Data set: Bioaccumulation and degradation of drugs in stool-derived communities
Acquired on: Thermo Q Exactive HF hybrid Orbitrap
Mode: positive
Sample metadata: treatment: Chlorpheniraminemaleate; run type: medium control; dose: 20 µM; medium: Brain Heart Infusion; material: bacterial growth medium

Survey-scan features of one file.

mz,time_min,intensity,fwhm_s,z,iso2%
100.112,1.75,1.7e6,6,-,-
158.027,1.75,1.3e6,30,-,-
261.145,1.75,8.6e5,6,-,-
141.001,1.75,8.5e5,34,-,-
87.100,1.75,7.0e5,3,-,-
196.164,1.75,6.2e5,2,-,-
100.087,1.75,6.1e5,3,-,-
124.076,1.75,5.8e5,4,-,-
75.100,1.75,3.3e5,8,-,-
230.144,1.76,3.5e6,3,-,-
116.144,1.76,2.4e6,18,-,-
363.050,1.76,2.3e6,6,1,-
435.082,1.76,2.0e6,4,-,-
255.018,1.76,1.5e6,3,-,-
440.109,1.77,1.7e6,2,-,-
136.048,1.77,1.4e6,4,-,-
104.071,1.77,1.1e6,3,-,-
210.058,1.77,3.6e5,10,-,-
292.129,1.78,1.3e6,4,-,-
269.186,1.78,9.7e5,5,-,-
327.050,1.78,8.7e5,3,-,-
127.087,1.79,7.2e5,4,-,-
215.093,1.79,4.2e6,44,-,-
104.405,1.79,3.9e6,4,-,-
89.042,1.79,3.9e6,3,-,-
103.810,1.79,3.7e6,3,-,-
102.092,1.79,3.1e6,4,-,-
106.069,1.79,2.6e6,3,-,-
170.129,1.79,7.7e5,3,-,-
200.996,1.79,5.9e5,6,-,-
168.121,1.79,4.2e5,3,-,-
312.192,1.80,2.2e6,3,-,-
164.057,1.81,6.8e5,2,-,-
259.079,1.81,4.1e5,3,-,-
207.207,1.81,3.5e6,3,-,-
60.081,1.81,1.5e6,3,-,-
247.119,1.81,7.7e5,4,-,-
83.994,1.81,4.2e5,4,-,-
81.034,1.82,3.6e6,4,-,-
181.988,1.82,8.3e5,8,-,-
186.981,1.82,5.5e5,10,-,-
224.012,1.82,5.4e5,7,-,-
273.145,1.82,5.3e5,3,-,-
188.128,1.83,3.6e6,6,1,-
103.131,1.83,1.0e6,9,-,-
148.114,1.83,5.3e5,5,-,-
112.087,1.83,1.0e6,2,-,-
174.149,1.83,4.3e5,2,-,-
85.076,1.84,3.4e6,2,-,-
251.175,1.84,2.4e6,3,-,-
187.087,1.84,1.0e6,1,-,-
285.160,1.85,1.1e6,3,-,-
156.102,1.85,1.1e6,2,-,-
341.171,1.85,3.6e5,2,-,-
214.119,1.86,2.1e6,3,-,-
747.372,1.86,2.0e6,5,1,-
208.181,1.86,1.1e6,3,-,-
124.076,1.86,5.4e5,3,-,-
156.077,1.86,4.6e6,3,1,-
186.076,1.86,2.2e6,4,-,-
180.102,1.86,1.6e6,3,-,-
390.176,1.86,8.8e5,3,-,-
272.128,1.86,8.1e5,2,-,-
170.092,1.86,6.1e5,2,-,-
487.277,1.86,5.6e5,5,-,-
272.161,1.86,5.0e5,5,-,-
270.095,1.86,4.8e5,3,-,-
248.113,1.86,4.3e5,3,-,-
171.113,1.86,4.2e5,4,-,-
97.076,1.86,4.1e5,4,-,-
98.072,1.86,3.3e5,5,-,-
230.102,1.87,4.3e6,4,1,-
60.045,1.87,4.1e6,5,1,-
197.129,1.87,3.5e6,3,1,-
158.093,1.87,1.8e6,2,-,-
469.266,1.87,6.1e5,4,-,-
311.106,1.87,6.0e5,2,-,-
510.293,1.87,5.7e5,4,-,-
104.071,1.87,5.7e5,23,-,-
267.170,1.87,5.4e5,3,-,-
128.082,1.87,4.8e5,2,-,-
212.092,1.87,4.7e5,3,-,-
199.108,1.87,4.5e5,6,-,-
313.212,1.87,4.1e5,3,-,-
123.092,1.87,4.0e5,9,-,-
769.353,1.87,3.8e5,3,-,-
129.066,1.87,3.5e5,6,-,-
609.361,1.87,3.4e5,2,-,-
153.102,1.88,4.3e6,11,1,-
151.075,1.88,2.2e6,3,-,-
168.102,1.88,1.6e6,3,1,-
182.081,1.88,9.7e5,6,-,-
125.090,1.88,8.7e5,20,-,-
193.109,1.88,3.7e5,5,-,-
354.166,1.88,3.9e5,5,-,-
293.113,1.89,9.8e5,3,-,-
86.060,1.89,9.0e5,8,-,-
126.055,1.89,6.9e5,27,-,-
220.108,1.89,6.1e5,2,-,-
198.113,1.89,4.7e5,3,-,-
